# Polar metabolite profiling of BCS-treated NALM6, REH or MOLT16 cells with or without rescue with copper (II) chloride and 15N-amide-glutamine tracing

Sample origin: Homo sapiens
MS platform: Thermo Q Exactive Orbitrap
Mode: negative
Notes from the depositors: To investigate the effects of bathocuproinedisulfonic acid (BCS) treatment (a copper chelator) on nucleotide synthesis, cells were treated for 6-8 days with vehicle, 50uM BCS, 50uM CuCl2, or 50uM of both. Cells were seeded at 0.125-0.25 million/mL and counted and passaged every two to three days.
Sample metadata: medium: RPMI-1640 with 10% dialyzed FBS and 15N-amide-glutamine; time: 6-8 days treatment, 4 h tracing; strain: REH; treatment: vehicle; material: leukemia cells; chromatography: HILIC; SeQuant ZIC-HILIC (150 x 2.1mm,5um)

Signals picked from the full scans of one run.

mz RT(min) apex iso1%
170.003 2.71 4.9e6 -
94.981 2.71 4.7e6 -
121.001 2.74 3.9e6 -
121.001 2.86 4.5e6 -
106.042 2.89 4.4e6 -
178.993 2.91 4.2e7 8
148.996 2.91 2.5e7 6
94.981 2.91 4.8e6 -
339.030 2.91 4.5e6 17
138.003 3.11 3.8e6 -
209.004 3.11 3.5e6 8
94.981 3.13 4.8e6 -
410.961 3.23 1.7e7 14
222.983 3.23 8.1e6 8
446.972 3.23 5.5e6 18
94.981 3.30 5.4e6 -
126.970 3.30 4.1e6 -
319.970 3.32 2.8e6 15
170.011 3.35 5.2e6 7
167.995 3.38 2.9e6 -
458.910 3.45 4.5e7 16
365.975 3.45 3.1e7 13
381.970 3.45 1.8e7 18
446.972 3.45 5.8e6 -
124.993 3.45 3.6e6 -
396.999 3.45 3.3e6 17
138.988 3.47 3.4e6 -
121.001 3.50 4.9e6 -
111.010 3.50 3.9e6 -
142.965 3.50 3.4e6 -
101.025 3.50 3.2e6 -
123.010 3.52 3.2e6 -
129.021 3.55 3.2e7 -
274.985 3.55 3.8e6 -
121.001 3.60 4.3e6 -
184.962 3.62 6.3e7 7
126.970 3.62 1.5e7 -
99.009 3.62 3.5e6 -
153.994 3.62 3.3e6 -
152.973 3.62 3.3e6 -
110.993 3.64 1.5e7 -
121.001 3.67 5.1e6 -
426.938 3.69 2.4e8 16
338.958 3.69 1.7e7 14
292.965 3.69 1.4e7 -
382.948 3.71 3.5e6 -
170.959 3.72 2.8e6 -
124.996 3.74 6.0e6 -
153.994 3.74 4.7e6 -
155.994 3.81 4.8e6 -
153.994 3.84 6.2e6 -
110.993 3.86 3.6e7 -
140.983 3.86 7.4e6 -
122.993 3.91 3.5e7 -
822.911 3.91 6.2e6 31
335.017 3.93 3.3e6 -
140.983 3.96 1.1e7 -
110.993 3.98 5.0e7 -
228.952 3.98 1.3e7 -
123.058 3.98 4.2e6 -
289.954 3.98 3.4e6 -
154.965 4.01 3.8e7 7
126.970 4.01 1.4e7 7
793.939 4.01 8.5e6 24
87.885 4.01 5.4e6 -
142.965 4.01 4.7e6 -
153.068 4.01 4.2e6 -
123.010 4.01 3.8e6 -
277.944 4.01 2.8e6 -
138.988 4.03 2.9e8 -
229.960 4.03 6.6e6 -
257.873 4.03 4.2e6 17
258.094 4.07 3.8e6 11
153.994 4.10 1.1e7 -
138.991 4.10 4.1e6 -
277.944 4.12 2.9e6 -
110.993 4.13 5.0e7 -
94.996 4.15 3.2e6 -
258.095 4.15 3.2e6 -
112.989 4.18 3.3e6 -
122.993 4.20 5.4e7 -
394.760 4.25 3.0e6 -
124.996 4.27 1.3e7 -
107.993 4.27 8.7e6 -
87.885 4.27 6.7e6 -
306.967 4.27 3.7e6 -
794.937 4.27 3.1e6 -
151.982 4.30 7.4e6 -
153.994 4.34 1.2e7 -
164.990 4.34 5.9e6 -
257.874 4.34 5.7e6 -
321.986 4.39 5.1e6 -
382.966 4.39 3.6e6 -
87.997 4.39 3.0e6 -
277.990 4.39 3.0e6 -
306.967 4.44 3.2e6 -
260.969 4.44 3.2e6 -
258.093 4.47 6.4e6 -
167.006 4.47 6.2e6 -
110.993 4.49 6.7e7 -
198.003 4.51 3.0e6 -
398.968 4.56 3.4e6 -
307.004 4.56 3.1e6 -
790.939 4.56 3.0e8 35
122.993 4.56 6.7e7 -
87.885 4.56 1.4e7 -
87.997 4.56 3.7e6 -
106.997 4.59 5.6e6 -
257.960 4.59 5.1e6 -
153.994 4.61 1.2e7 -
257.956 4.61 2.9e6 -
123.017 4.61 2.8e6 -
257.872 4.63 7.8e6 13
94.996 4.63 4.9e6 -
261.991 4.63 3.1e6 -
307.004 4.63 3.1e6 -
212.019 4.63 2.8e6 -
306.968 4.66 3.0e6 -
106.997 4.68 4.9e6 -
394.756 4.68 3.5e6 -
395.170 4.68 2.8e6 -
153.994 4.71 1.0e7 -
258.096 4.71 4.3e6 -
134.009 4.73 5.2e6 -
258.008 4.76 2.8e6 -
197.978 4.78 3.4e6 -
335.017 4.78 2.9e6 -
176.985 4.78 2.8e6 -
206.991 4.78 2.8e6 -
257.870 4.80 6.3e6 -
228.997 4.83 3.5e6 -
259.970 4.83 3.3e6 -
212.019 4.83 3.0e6 -
258.091 4.85 7.4e6 -
260.969 4.85 3.3e6 -
235.978 4.85 2.9e6 -
228.952 4.85 2.8e6 -
394.931 4.87 6.3e6 -
395.174 4.87 4.0e6 -
394.752 4.88 2.9e6 -
257.964 4.90 9.3e6 -
234.986 4.90 3.7e6 -
110.993 4.92 6.7e7 -
395.180 4.92 2.9e6 -
200.019 4.95 3.2e7 -
199.011 4.95 2.2e7 -
245.982 4.95 1.8e7 -
124.996 4.95 1.3e7 -
257.872 4.95 8.3e6 -
258.095 4.95 5.9e6 -
197.482 4.95 5.5e6 -
155.978 4.95 2.8e6 -
122.993 4.97 6.6e7 -
351.979 4.97 2.7e7 -
231.983 4.97 2.7e7 -
140.983 4.97 2.5e7 -
204.980 4.97 8.8e6 -
278.984 4.97 4.2e6 -
176.985 4.97 2.8e6 -
258.008 5.00 3.2e6 -
229.017 5.00 2.9e6 -
135.058 5.02 1.0e7 -
226.009 5.02 6.6e6 -
201.003 5.02 6.0e6 -
305.971 5.02 5.7e6 -
277.944 5.02 4.2e6 -
307.004 5.02 3.9e6 -
167.006 5.02 3.7e6 -
274.001 5.02 2.9e6 -
196.980 5.04 3.8e7 -
352.971 5.04 1.7e7 -
198.991 5.04 1.6e7 -
217.987 5.04 1.5e7 -
274.981 5.04 1.1e7 -
177.980 5.04 5.4e6 -
205.975 5.04 3.8e6 -
184.024 5.04 3.4e6 -
261.981 5.07 2.9e7 -
174.985 5.07 2.5e7 17
199.984 5.07 9.4e6 -
151.982 5.07 8.7e6 -
189.993 5.07 5.3e6 -
394.757 5.07 5.0e6 -
139.987 5.07 5.0e6 -
87.885 5.09 1.7e7 -
201.993 5.09 1.0e7 -
228.979 5.09 9.7e6 -
106.997 5.09 6.3e6 -
259.970 5.09 3.4e6 -
171.016 5.12 8.3e6 -
625.950 5.12 2.9e6 -
394.987 5.14 1.1e7 -
205.988 5.14 2.7e7 -
232.994 5.14 5.5e6 -
261.974 5.14 4.0e6 -
168.047 5.14 3.0e6 -
212.019 5.14 3.0e6 -
273.977 5.17 7.4e7 -
203.996 5.17 1.0e7 -
122.993 5.19 7.0e7 -
107.993 5.19 8.7e6 -
162.003 5.19 7.8e6 -
258.004 5.19 5.8e6 -
398.968 5.19 5.7e6 -
394.755 5.19 5.0e6 -
94.996 5.19 4.9e6 -
124.988 5.19 4.3e6 -
123.988 5.19 4.0e6 -
257.993 5.21 1.8e7 -
152.990 5.21 2.2e8 6
193.009 5.21 1.4e7 -
309.985 5.23 7.3e6 -
110.993 5.24 7.0e7 -
139.991 5.24 3.4e7 -
258.089 5.24 8.1e6 -
198.003 5.24 5.6e6 -
395.168 5.24 3.9e6 -
175.487 5.24 3.7e6 -
307.004 5.24 3.7e6 -
394.752 5.26 3.3e6 -
214.996 5.26 3.7e6 -
350.976 5.29 2.0e8 -
170.996 5.29 1.4e7 -
154.986 5.29 1.1e7 -
106.997 5.29 6.4e6 -
256.974 5.31 7.3e6 -
123.996 5.31 5.9e6 -
112.989 5.31 5.1e6 -
257.956 5.31 3.9e6 -
258.012 5.31 2.9e6 -
138.988 5.33 5.3e8 -
197.988 5.33 2.0e8 -
169.993 5.33 1.7e8 -
232.974 5.33 3.9e7 -
168.985 5.33 1.3e7 -
215.995 5.33 8.1e6 -
201.022 5.33 5.1e6 -
164.019 5.33 4.3e6 -
206.991 5.33 3.4e6 -
259.971 5.33 3.3e6 -
394.761 5.35 3.8e6 -
212.985 5.36 7.2e6 -
174.003 5.36 4.8e6 -
352.982 5.36 3.9e6 -
188.985 5.36 3.4e6 -
176.985 5.36 2.8e6 -
260.981 5.38 4.4e7 -
213.993 5.38 2.7e7 -
257.971 5.38 2.3e7 -
135.988 5.38 9.1e6 -
257.874 5.38 8.1e6 -
175.011 5.38 7.3e6 -
202.988 5.38 5.2e6 -
277.996 5.38 4.3e6 -
197.978 5.38 3.6e6 -
303.975 5.40 6.2e7 15
257.968 5.40 2.4e7 -
275.973 5.40 6.7e6 -
258.088 5.40 3.7e6 -
138.021 5.41 3.4e7 -
172.024 5.41 1.2e7 -
234.970 5.41 4.1e6 -
257.982 5.43 3.6e9 14
229.987 5.43 3.2e8 -
260.988 5.43 3.3e7 -
242.983 5.43 2.6e7 -
230.982 5.43 1.4e7 -
395.179 5.43 3.8e6 -
306.967 5.43 3.3e6 -
153.998 5.46 4.1e8 7
87.997 5.46 6.6e6 -
94.996 5.46 5.3e6 -
225.998 5.46 4.9e6 -
277.991 5.46 3.8e6 -
138.992 5.46 3.6e6 -
139.025 5.46 3.1e6 -
259.985 5.48 3.7e8 -
216.980 5.48 1.2e7 -
244.974 5.48 9.9e6 -
171.989 5.48 8.8e6 -
394.966 5.50 2.9e9 17
306.986 5.50 6.6e8 13
276.988 5.50 4.2e7 -
151.982 5.50 9.5e6 -
398.956 5.50 6.8e6 -
185.970 5.50 5.7e6 -
394.753 5.50 4.5e6 -
262.984 5.50 3.4e6 -
353.975 5.50 3.2e6 -
364.992 5.50 2.9e6 -
261.219 5.52 3.9e6 -
790.939 5.53 5.2e8 33
110.993 5.53 6.5e7 6
230.991 5.53 3.8e7 -
260.993 5.53 3.6e7 15
231.990 5.53 3.4e7 -
227.006 5.53 2.3e7 -
87.885 5.53 2.3e7 -
124.000 5.53 1.3e7 -
153.994 5.53 1.2e7 -
106.997 5.53 9.1e6 -
87.884 5.53 8.2e6 -
98.743 5.53 6.1e6 -
232.987 5.53 3.4e6 -
259.978 5.55 3.1e8 -
275.980 5.55 7.1e7 -
233.982 5.55 2.6e7 -
257.996 5.55 2.4e7 15
258.000 5.55 9.4e6 -
277.976 5.55 8.3e6 -
258.091 5.55 7.8e6 -
214.988 5.55 5.6e6 -
258.008 5.55 3.9e6 -
241.975 5.55 3.6e6 -
301.012 5.58 7.9e6 -
306.967 5.59 3.7e6 -
257.870 5.60 6.6e6 -
262.989 5.60 3.1e6 -
228.014 5.62 1.8e7 -
243.986 5.62 3.0e6 -
321.985 5.65 3.5e6 -
153.994 5.67 7.9e6 -
167.006 5.67 6.2e6 -
258.088 5.67 2.8e6 -
257.960 5.70 3.6e6 -
641.945 5.72 3.2e6 -
625.951 5.72 3.1e6 -
87.885 5.72 6.1e6 -
151.982 5.75 4.5e6 -
257.873 5.75 4.4e6 12
272.003 5.75 3.3e6 -
794.938 5.75 3.2e6 -
258.095 5.75 2.9e6 -
94.981 5.77 3.2e6 -
130.089 5.87 4.6e6 -
138.004 5.89 9.3e6 -
153.993 5.89 5.4e6 -
364.991 5.89 3.5e6 -
790.939 5.91 2.3e8 34
276.988 5.91 3.1e7 -
426.938 5.91 1.8e7 14
394.944 5.91 1.2e7 -
181.993 5.91 1.2e7 8
394.931 5.91 5.4e6 -
758.966 5.91 5.3e6 -
277.996 5.91 4.4e6 -
89.025 5.91 4.2e6 -
594.979 5.91 3.9e6 -
321.985 5.91 3.4e6 -
394.754 5.91 3.4e6 -
398.956 5.91 3.1e6 -
395.168 5.91 2.9e6 -
106.042 5.96 3.4e6 -
394.988 5.98 5.5e6 -
396.961 6.03 1.6e8 -
395.957 6.03 5.5e6 -
586.993 6.03 4.2e6 -
594.979 6.03 3.2e6 21
269.040 6.04 3.0e6 -
153.994 6.04 2.9e6 -
110.993 6.08 1.8e7 -
276.988 6.08 1.7e7 -
129.021 6.08 8.5e6 -
122.993 6.16 1.5e7 -
275.014 6.16 8.7e6 -
155.994 6.16 4.9e6 -
391.035 6.16 4.2e6 -
99.009 6.18 5.3e6 -
85.030 6.18 2.9e6 -
191.021 6.21 5.1e6 -
190.037 6.21 3.1e6 -
409.044 6.22 2.9e6 17
129.021 6.23 2.0e7 5
395.955 6.25 4.4e6 -
99.009 6.25 7.6e6 -
362.994 6.25 7.3e6 -
112.990 6.25 6.5e6 -
111.010 6.25 6.3e6 -
233.031 6.25 4.8e6 -
394.966 6.35 9.7e8 17
306.986 6.35 1.8e8 11
790.939 6.35 1.2e8 34
276.988 6.35 1.4e7 6
426.938 6.35 9.2e6 15
260.994 6.35 8.5e6 11
143.000 6.35 7.2e6 -
87.885 6.35 5.4e6 -
391.034 6.35 4.9e6 18
335.017 6.35 3.6e6 -
586.994 6.35 3.1e6 -
269.040 6.35 2.8e6 -
409.044 6.37 3.0e6 -
173.010 6.37 9.0e6 -
143.000 6.42 6.6e6 6
391.034 6.47 4.4e6 -
106.042 6.52 8.7e6 -
394.966 6.61 1.1e9 18
306.986 6.61 1.5e8 13
362.994 6.61 2.0e7 16
275.014 6.61 1.5e7 13
